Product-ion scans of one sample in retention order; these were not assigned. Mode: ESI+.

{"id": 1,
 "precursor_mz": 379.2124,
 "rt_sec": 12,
 "mz": [149.0250, 154.9332, 172.9438, 196.9454, 198.9585, 214.9541, 232.9662, 256.8736, 256.9633, 256.9999, 258.9448, 258.9631, 274.9786, 275.0121, 279.0924, 280.0986, 296.9555, 318.9060, 318.9732, 318.9990, 319.1677, 334.8307],
 "RelativeIntensity": [15, 10, 8, 13, 5, 100, 9, 4, 29, 14, 12, 29, 4, 6, 3, 13, 4, 4, 6, 8, 4, 3]}

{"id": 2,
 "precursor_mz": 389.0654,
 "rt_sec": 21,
 "mz": [116.9621, 134.9718, 177.0341, 195.0262, 230.0354, 283.0364, 336.0347, 371.0362],
 "RelativeIntensity": [29, 4, 29, 100, 2, 11, 3, 19]}

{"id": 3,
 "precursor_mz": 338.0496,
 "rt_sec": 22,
 "mz": [71.0362, 71.0500, 73.0318, 88.0645, 90.0606, 104.9909, 105.0917, 124.0386, 177.0411, 179.0396, 232.0430, 285.0486],
 "RelativeIntensity": [18, 4, 6, 15, 10, 6, 2, 3, 100, 98, 7, 28]}

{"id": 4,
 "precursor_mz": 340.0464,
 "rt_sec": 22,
 "mz": [71.0369, 73.0352, 88.0672, 98.9167, 107.9698, 112.8954, 176.0713, 177.0429, 179.0410, 181.0406, 238.9385, 238.9952, 266.0254, 286.7729, 305.2393, 322.1820],
 "RelativeIntensity": [6, 6, 14, 5, 8, 31, 13, 33, 100, 37, 4, 12, 4, 4, 13, 18]}

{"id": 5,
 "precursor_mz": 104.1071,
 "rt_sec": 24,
 "mz": [58.0646, 59.0724, 59.8974, 60.0801, 104.1037],
 "RelativeIntensity": [26, 2, 1, 38, 100]}

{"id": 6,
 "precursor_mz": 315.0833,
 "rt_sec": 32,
 "mz": [59.0635, 98.9873, 150.0364, 194.9643, 196.9526, 232.9937, 254.9050, 254.9704, 254.9965, 280.1719, 315.0831],
 "RelativeIntensity": [15, 9, 4, 10, 2, 67, 9, 24, 11, 6, 100]}

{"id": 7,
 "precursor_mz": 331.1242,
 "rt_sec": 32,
 "mz": [91.0538, 92.0559, 98.9843, 104.9920, 112.8959, 149.0291, 150.0269, 205.0839, 232.9908, 270.1107, 270.9466, 271.1046, 278.2193, 295.2230, 296.2295, 314.1427],
 "RelativeIntensity": [13, 9, 12, 27, 5, 10, 6, 5, 7, 2, 100, 51, 2, 6, 25, 2]}

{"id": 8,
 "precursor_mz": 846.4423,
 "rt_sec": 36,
 "mz": [119.0862, 135.0807, 281.1384, 295.1162, 415.2099, 432.2363, 846.4393],
 "RelativeIntensity": [12, 4, 8, 2, 100, 42, 16]}

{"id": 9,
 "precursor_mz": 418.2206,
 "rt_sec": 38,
 "mz": [81.0716, 91.0546, 119.0858, 120.0896, 121.0923, 134.0643, 135.0796, 136.0827, 137.0861, 174.1127, 365.3116, 401.2208, 418.2195],
 "RelativeIntensity": [2, 2, 52, 56, 13, 8, 7, 9, 2, 4, 6, 3, 100]}

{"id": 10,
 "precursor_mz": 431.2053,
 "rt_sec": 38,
 "mz": [116.9691, 119.0865, 120.0861, 133.0657, 135.0857, 177.0924, 195.0376, 237.0825, 279.1246, 280.1189, 297.1307, 297.1523, 370.8867, 415.1945, 415.2126],
 "RelativeIntensity": [14, 12, 7, 84, 3, 4, 65, 100, 10, 10, 25, 12, 6, 3, 16]}

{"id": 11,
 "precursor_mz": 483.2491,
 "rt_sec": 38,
 "mz": [69.0466, 119.0872, 135.0779, 195.0340, 237.0793, 281.1378, 284.1774, 415.2094, 423.0810, 483.2456],
 "RelativeIntensity": [38, 24, 11, 1, 1, 15, 5, 28, 1, 100]}

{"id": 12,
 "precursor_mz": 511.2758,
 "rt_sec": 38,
 "mz": [96.0849, 97.0769, 306.8737, 390.9641, 437.2021, 438.1912, 453.1368, 453.1680, 511.2745],
 "RelativeIntensity": [4, 94, 3, 21, 16, 6, 16, 100, 39]}

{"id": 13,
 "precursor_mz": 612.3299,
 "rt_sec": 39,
 "mz": [91.0539, 116.9672, 181.0964, 195.0353, 196.0409, 197.0399, 198.0434, 198.1275, 198.1630, 198.1834, 437.1991, 453.1613, 453.1783, 454.1685, 457.0169, 552.1389, 612.3270],
 "RelativeIntensity": [4, 3, 6, 11, 4, 6, 3, 100, 2, 2, 4, 3, 3, 13, 3, 17, 51]}

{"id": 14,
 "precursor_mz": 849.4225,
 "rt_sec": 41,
 "mz": [119.0861, 120.0896, 135.0811, 136.0850, 281.1404, 282.1412, 283.1435, 415.2111, 416.2138, 417.2161, 418.2197, 432.2388, 433.2409, 434.2438, 435.2458],
 "RelativeIntensity": [18, 9, 5, 2, 5, 6, 4, 50, 100, 97, 45, 23, 50, 49, 22]}

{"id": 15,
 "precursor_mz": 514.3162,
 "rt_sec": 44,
 "mz": [55.0568, 83.0871, 100.1136, 119.0863, 135.0808, 281.1383, 415.2110, 512.6714, 514.3139],
 "RelativeIntensity": [1, 4, 44, 20, 5, 4, 32, 2, 100]}

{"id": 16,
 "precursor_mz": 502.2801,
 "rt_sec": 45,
 "mz": [70.0669, 88.0773, 119.0860, 135.0809, 281.1376, 397.1993, 415.2101, 500.6692, 502.2781],
 "RelativeIntensity": [1, 32, 14, 3, 3, 1, 29, 1, 100]}

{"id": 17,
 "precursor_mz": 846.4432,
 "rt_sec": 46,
 "mz": [119.0864, 135.0811, 281.1389, 415.2109, 432.2378, 846.4374],
 "RelativeIntensity": [10, 3, 6, 100, 34, 11]}

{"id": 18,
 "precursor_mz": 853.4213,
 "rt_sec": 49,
 "mz": [437.1923, 438.1960, 439.1988],
 "RelativeIntensity": [67, 100, 68]}

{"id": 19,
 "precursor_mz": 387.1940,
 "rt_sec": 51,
 "mz": [83.0499, 84.0536, 100.1133, 175.0162, 193.0232, 195.0393, 227.0453, 231.0777, 257.0555, 258.0598, 275.0684, 313.1197, 314.1235, 327.0016, 327.0791, 331.1303, 352.3018, 369.0330, 370.1311, 370.1855, 387.1930],
 "RelativeIntensity": [6, 2, 2, 35, 3, 6, 3, 5, 5, 4, 13, 20, 56, 4, 6, 69, 2, 3, 3, 100, 81]}

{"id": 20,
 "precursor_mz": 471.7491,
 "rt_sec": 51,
 "mz": [59.0684, 89.0586, 116.9657, 116.9730, 133.0916, 134.9788, 195.0359, 196.0348, 282.2778, 327.1972, 328.2006, 328.2149, 372.2513, 454.3473, 462.8491],
 "RelativeIntensity": [4, 9, 23, 3, 4, 21, 100, 5, 34, 18, 8, 9, 6, 38, 8]}

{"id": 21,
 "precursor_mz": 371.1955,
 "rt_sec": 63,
 "mz": [59.0626, 67.0534, 85.0273, 116.9694, 129.0559, 177.1469, 183.1343, 195.0363, 268.2596, 311.1286, 354.2311, 354.2816, 371.1999],
 "RelativeIntensity": [100, 5, 11, 14, 6, 3, 6, 6, 32, 6, 2, 6, 32]}

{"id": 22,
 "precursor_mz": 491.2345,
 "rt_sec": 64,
 "mz": [59.0642, 195.0330, 310.8923, 337.2665, 370.9021, 431.1565, 431.1682, 432.2209, 491.2297],
 "RelativeIntensity": [41, 36, 18, 12, 12, 17, 21, 17, 100]}

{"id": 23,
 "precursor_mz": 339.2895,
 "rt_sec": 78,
 "mz": [59.0627, 69.0704, 81.0681, 98.9765, 107.0847, 114.9617, 135.1240, 149.1340, 158.9970, 159.0322, 172.9446, 219.0145, 219.0564, 227.0843, 256.9627, 279.0440, 281.0965, 321.2429, 322.2555, 339.2887],
 "RelativeIntensity": [3, 6, 5, 34, 1, 6, 5, 7, 47, 5, 2, 53, 12, 6, 24, 2, 2, 5, 5, 100]}

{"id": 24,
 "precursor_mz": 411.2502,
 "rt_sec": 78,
 "mz": [59.0605, 72.0926, 114.1387, 148.8873, 149.0199, 150.0285, 217.0180, 232.9800, 262.1484, 291.1634, 292.9940, 293.0033, 337.2055, 337.2133, 351.1822, 394.2081, 394.2299, 394.2487, 411.2508],
 "RelativeIntensity": [1, 1, 1, 1, 5, 5, 12, 3, 1, 11, 1, 3, 1, 2, 6, 1, 2, 3, 100]}

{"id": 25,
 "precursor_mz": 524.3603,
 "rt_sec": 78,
 "mz": [88.0391, 106.0504, 155.0105, 247.2446, 265.2503, 339.2886, 352.2866, 419.2561, 481.2399, 506.2892],
 "RelativeIntensity": [3, 3, 7, 3, 6, 100, 8, 13, 3, 23]}

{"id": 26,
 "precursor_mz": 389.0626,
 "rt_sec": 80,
 "mz": [91.0534, 116.9680, 134.9786, 152.9899, 195.0361, 240.0840, 329.0013, 353.0331, 371.0565, 389.0584],
 "RelativeIntensity": [3, 32, 4, 2, 100, 2, 3, 3, 23, 4]}

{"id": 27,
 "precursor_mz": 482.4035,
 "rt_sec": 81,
 "mz": [57.0703, 86.0937, 89.0616, 104.1073, 121.1029, 133.0896, 177.1152, 184.0729, 221.1412, 227.1992, 283.1741, 285.2409, 288.2983, 299.2613, 339.2932, 397.3011, 424.3326, 464.3276, 465.3700, 482.4032],
 "RelativeIntensity": [3, 3, 6, 16, 2, 8, 4, 54, 5, 2, 76, 5, 5, 12, 20, 8, 4, 21, 22, 100]}

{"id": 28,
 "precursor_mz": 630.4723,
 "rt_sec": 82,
 "mz": [89.0592, 100.1147, 133.0856, 133.0977, 177.1120, 221.1380, 243.2404, 343.1956, 353.2068, 459.2824, 496.1940, 502.9859, 524.1611, 568.2350, 570.1998, 570.2335, 570.2524, 570.2807, 572.3418, 613.4326, 613.4559, 630.4752],
 "RelativeIntensity": [2, 1, 5, 1, 4, 2, 1, 1, 2, 10, 2, 1, 1, 1, 1, 1, 2, 1, 1, 3, 8, 100]}

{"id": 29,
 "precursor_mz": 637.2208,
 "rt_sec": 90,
 "mz": [59.0628, 89.0602, 133.0834, 134.0849, 195.0347, 291.2366, 517.3566, 574.2618, 619.4229, 620.4265, 620.4578, 637.2186],
 "RelativeIntensity": [13, 2, 1, 1, 1, 1, 1, 1, 1, 5, 2, 100]}

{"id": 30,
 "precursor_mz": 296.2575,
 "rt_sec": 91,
 "mz": [71.9560, 87.0458, 88.0765, 116.9706, 117.9692, 149.0217, 166.0084, 184.0167, 194.9186, 195.0374, 196.0378, 237.0837, 238.0799, 240.0953, 261.2182, 279.1267, 279.1526, 279.1786, 279.1857, 279.2306, 296.2585],
 "RelativeIntensity": [4, 7, 11, 25, 11, 100, 16, 10, 4, 22, 16, 7, 7, 22, 2, 7, 19, 7, 24, 17, 81]}

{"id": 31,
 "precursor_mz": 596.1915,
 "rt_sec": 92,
 "mz": [117.0105, 184.0688, 359.0854, 377.0855, 415.1530, 467.0504, 493.0840, 493.0995, 523.1050, 534.2795, 549.1555, 579.1658, 596.1911],
 "RelativeIntensity": [8, 4, 9, 2, 10, 3, 3, 4, 46, 2, 5, 100, 35]}

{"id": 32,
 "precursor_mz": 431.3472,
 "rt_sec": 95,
 "mz": [59.0626, 59.0910, 116.9679, 134.9780, 152.9853, 195.0351, 237.0821, 237.2347, 251.1898, 371.1904, 397.2644, 431.3429],
 "RelativeIntensity": [94, 3, 22, 4, 4, 57, 93, 4, 5, 4, 3, 100]}

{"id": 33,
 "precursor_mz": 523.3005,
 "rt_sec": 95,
 "mz": [86.1002, 124.9997, 184.0730, 185.0775, 195.0349, 196.0421, 462.9299, 505.3513, 521.7307, 523.3062],
 "RelativeIntensity": [3, 5, 93, 26, 4, 2, 2, 10, 3, 100]}

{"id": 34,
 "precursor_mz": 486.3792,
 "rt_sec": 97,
 "mz": [100.1148, 315.1764, 315.1989, 367.1898, 380.2994, 399.2576, 441.3030, 469.1640, 486.3755],
 "RelativeIntensity": [3, 8, 3, 3, 9, 6, 3, 7, 100]}

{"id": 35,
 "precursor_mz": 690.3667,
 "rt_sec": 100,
 "mz": [104.1063, 184.0732, 478.3248, 496.3382, 630.2095, 646.4180, 690.3706],
 "RelativeIntensity": [2, 8, 5, 100, 2, 3, 26]}

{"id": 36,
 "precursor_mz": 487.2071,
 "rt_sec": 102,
 "mz": [146.8716, 146.8793, 148.8861, 217.0155, 232.9831, 250.9887, 269.0070, 293.1774, 357.2584, 367.1908, 427.0027, 427.0275, 427.1456, 444.2546, 469.3243, 487.2033],
 "RelativeIntensity": [1, 1, 2, 4, 34, 9, 3, 7, 13, 5, 6, 2, 3, 2, 3, 100]}

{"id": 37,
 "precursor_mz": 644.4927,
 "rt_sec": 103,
 "mz": [88.0780, 89.0615, 133.0871, 175.0928, 177.1131, 221.1378, 257.2506, 265.1619, 371.2273, 415.2357, 415.2576, 437.2065, 450.3667, 459.2833, 459.3149, 464.1927, 487.1955, 540.3004, 557.2838, 603.2193, 627.4653, 644.4936],
 "RelativeIntensity": [1, 2, 6, 1, 3, 1, 1, 2, 1, 1, 1, 1, 1, 16, 1, 1, 1, 1, 1, 1, 5, 100]}

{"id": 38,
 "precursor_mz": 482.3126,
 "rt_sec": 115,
 "mz": [104.1079, 119.0883, 131.0886, 184.0749, 197.0779, 220.1235, 235.1476, 237.1646, 265.2611, 281.1081, 283.1776, 310.3037, 319.1998, 331.1436, 339.2900, 340.2933, 341.2968, 421.2745, 464.3011, 464.3409, 465.2278, 482.3149],
 "RelativeIntensity": [2, 3, 2, 2, 2, 6, 15, 4, 3, 4, 11, 2, 3, 14, 18, 11, 57, 3, 24, 3, 13, 100]}

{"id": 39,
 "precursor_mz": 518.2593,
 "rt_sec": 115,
 "mz": [104.1068, 136.9299, 136.9489, 146.9804, 161.1028, 192.9556, 313.2759, 321.1743, 457.1965, 459.2451, 475.2068, 477.2030, 518.2622],
 "RelativeIntensity": [9, 3, 3, 10, 2, 4, 7, 8, 32, 100, 6, 3, 65]}

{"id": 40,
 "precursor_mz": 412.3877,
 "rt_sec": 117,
 "mz": [59.0629, 83.0885, 100.1133, 149.0285, 150.0225, 151.0316, 195.0366, 217.0177, 217.0380, 218.0238, 228.2008, 232.9822, 242.2126, 263.1531, 292.9997, 352.0396, 377.2502, 412.3870],
 "RelativeIntensity": [79, 12, 38, 11, 11, 5, 3, 31, 4, 32, 3, 22, 2, 5, 28, 11, 2, 100]}

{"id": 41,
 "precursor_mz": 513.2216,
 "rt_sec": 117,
 "mz": [104.1042, 116.9639, 146.8718, 148.8881, 184.0728, 185.0753, 186.0754, 187.0875, 195.0361, 232.9831, 250.9922, 319.1935, 319.2419, 321.2498, 337.1918, 367.2855, 457.1934, 513.2192],
 "RelativeIntensity": [1, 1, 1, 3, 7, 2, 2, 1, 7, 20, 5, 12, 1, 1, 1, 1, 1, 100]}

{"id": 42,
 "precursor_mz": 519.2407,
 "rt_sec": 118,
 "mz": [104.1094, 118.9192, 195.0415, 217.0165, 238.9988, 319.1978, 321.1701, 325.2047, 325.2225, 401.2039, 441.9980, 457.2100, 458.1988, 459.2326, 460.2498, 460.2788, 476.2176, 517.5801, 519.2479],
 "RelativeIntensity": [19, 6, 15, 99, 100, 19, 3, 41, 39, 11, 7, 11, 34, 19, 69, 8, 8, 4, 75]}

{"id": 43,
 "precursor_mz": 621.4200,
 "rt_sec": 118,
 "mz": [184.0715, 195.0339, 265.1682, 318.1862, 319.1973, 325.2131, 341.1744, 341.1880, 367.2747, 368.2801, 385.2818, 385.3002, 426.3546, 427.0025, 427.3587, 472.1931, 504.3743, 522.3519, 561.1461, 561.3058, 561.4203, 621.4159],
 "RelativeIntensity": [3, 1, 1, 1, 9, 1, 1, 2, 1, 1, 1, 1, 6, 1, 24, 2, 1, 26, 1, 3, 1, 100]}

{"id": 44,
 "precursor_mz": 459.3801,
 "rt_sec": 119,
 "mz": [59.0635, 195.0341, 217.0192, 265.1435, 316.1698, 319.1926, 347.1321, 371.1832, 401.3334, 459.3816],
 "RelativeIntensity": [56, 1, 4, 6, 2, 11, 5, 4, 4, 100]}

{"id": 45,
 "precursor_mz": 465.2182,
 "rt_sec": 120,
 "mz": [119.0867, 131.0888, 195.0356, 197.0708, 220.1240, 223.1489, 225.0643, 234.1386, 235.1486, 237.1650, 281.1083, 293.3002, 299.1187, 311.3189, 313.1363, 319.2010, 327.0450, 331.1455, 361.1935, 405.1806, 430.0929, 433.7505],
 "RelativeIntensity": [12, 4, 27, 18, 35, 13, 8, 4, 100, 32, 11, 14, 9, 6, 10, 8, 4, 36, 5, 4, 6, 6]}

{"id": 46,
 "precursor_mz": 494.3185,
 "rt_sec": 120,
 "mz": [116.9679, 134.9771, 195.0360, 282.2741, 300.2898, 339.3008, 494.3153],
 "RelativeIntensity": [13, 5, 100, 4, 3, 3, 16]}

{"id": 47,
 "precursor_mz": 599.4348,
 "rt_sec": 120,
 "mz": [319.1946, 337.1982, 477.1830, 539.1809, 599.4309],
 "RelativeIntensity": [100, 5, 3, 4, 59]}

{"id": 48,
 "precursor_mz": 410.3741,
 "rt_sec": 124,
 "mz": [59.0631, 71.0876, 113.1321, 115.0762, 149.0240, 167.0338, 261.1517, 279.1627, 307.1890, 335.2900, 369.2176, 374.3062, 375.2555, 393.2287, 393.3201, 410.3746],
 "RelativeIntensity": [52, 2, 1, 2, 30, 2, 2, 2, 2, 2, 1, 2, 6, 7, 3, 100]}

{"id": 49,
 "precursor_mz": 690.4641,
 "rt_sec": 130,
 "mz": [104.1115, 259.1701, 262.0802, 267.1202, 323.1761, 379.2424, 395.2596, 487.2307, 496.3342, 527.2089, 532.3411, 543.2912, 561.2938, 561.3194, 599.3472, 599.3579, 617.3673, 617.4017, 630.2829, 630.3058, 630.3315, 655.4123],
 "RelativeIntensity": [8, 100, 10, 9, 15, 5, 8, 15, 39, 66, 16, 63, 18, 21, 7, 32, 28, 21, 38, 36, 10, 21]}

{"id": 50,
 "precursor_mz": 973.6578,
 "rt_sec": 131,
 "mz": [184.0740, 443.3342, 492.3475, 510.3553, 973.6518],
 "RelativeIntensity": [3, 10, 3, 100, 26]}

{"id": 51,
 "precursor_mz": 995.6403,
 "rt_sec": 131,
 "mz": [464.3122, 465.3180, 473.2648, 532.3361, 995.6347],
 "RelativeIntensity": [14, 14, 8, 100, 47]}

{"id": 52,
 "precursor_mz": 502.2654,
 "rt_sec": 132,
 "mz": [161.9652, 385.1830, 441.2064, 441.9711, 459.2119, 459.2385, 502.2645],
 "RelativeIntensity": [3, 2, 61, 3, 8, 3, 100]}

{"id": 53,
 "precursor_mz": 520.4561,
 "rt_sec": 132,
 "mz": [83.0857, 100.1130, 175.0128, 239.1521, 313.1245, 460.2674, 460.3136, 503.2354, 503.2552, 503.3067, 503.3383, 520.4591],
 "RelativeIntensity": [1, 26, 3, 8, 8, 4, 10, 3, 21, 5, 2, 100]}

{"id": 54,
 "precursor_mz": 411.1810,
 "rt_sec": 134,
 "mz": [133.0653, 149.0252, 150.0271, 217.0181, 310.1707, 351.2321, 411.1788],
 "RelativeIntensity": [9, 5, 3, 100, 7, 4, 14]}

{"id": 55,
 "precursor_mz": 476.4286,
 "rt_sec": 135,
 "mz": [98.9719, 100.1131, 116.9688, 252.0515, 295.1948, 296.1962, 313.2043, 314.2072, 354.2310, 355.2122, 355.2372, 356.2202, 356.2521, 364.1778, 374.2240, 416.2366, 416.2559, 441.3036, 459.2720, 476.4275],
 "RelativeIntensity": [3, 32, 2, 3, 59, 100, 10, 14, 3, 7, 12, 38, 13, 4, 8, 6, 6, 3, 7, 62]}

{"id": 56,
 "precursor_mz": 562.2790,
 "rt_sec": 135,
 "mz": [161.9614, 306.0099, 385.1918, 439.7884, 441.2049, 459.2179, 502.2582, 531.2824, 562.2864],
 "RelativeIntensity": [2, 3, 3, 2, 83, 6, 100, 5, 35]}

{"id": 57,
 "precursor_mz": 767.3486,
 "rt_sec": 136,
 "mz": [116.9651, 177.0312, 195.0374, 237.0830, 237.2400, 390.9643, 464.3076, 511.1271, 511.1750, 511.2061, 649.3983, 767.3531],
 "RelativeIntensity": [6, 2, 26, 100, 3, 4, 5, 6, 4, 71, 13, 14]}

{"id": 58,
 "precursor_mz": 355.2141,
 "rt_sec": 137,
 "mz": [295.1945, 313.2029, 355.2179],
 "RelativeIntensity": [100, 11, 9]}

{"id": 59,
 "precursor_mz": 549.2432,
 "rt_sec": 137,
 "mz": [119.0861, 120.0895, 133.0652, 263.1277, 264.1309, 307.1168, 308.1183, 397.1994, 398.2040, 412.1849, 489.2213, 531.2749, 532.2762],
 "RelativeIntensity": [28, 11, 6, 8, 6, 2, 2, 4, 9, 4, 7, 3, 100]}

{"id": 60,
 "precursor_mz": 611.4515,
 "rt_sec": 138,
 "mz": [295.1945, 313.2028, 355.2168, 483.2809, 489.2279, 490.2295, 491.2149, 502.2706, 551.1121, 551.4320, 569.4348, 611.4521],
 "RelativeIntensity": [100, 12, 13, 5, 2, 2, 4, 2, 2, 76, 5, 21]}

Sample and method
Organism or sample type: Mus musculus
Method: QTOF positive mode
Genotype: wild type
Time: 36 weeks of age
Treatment: control diet
Material: sciatic nerve
Strain: BKS (C57BLKS/J)
Title: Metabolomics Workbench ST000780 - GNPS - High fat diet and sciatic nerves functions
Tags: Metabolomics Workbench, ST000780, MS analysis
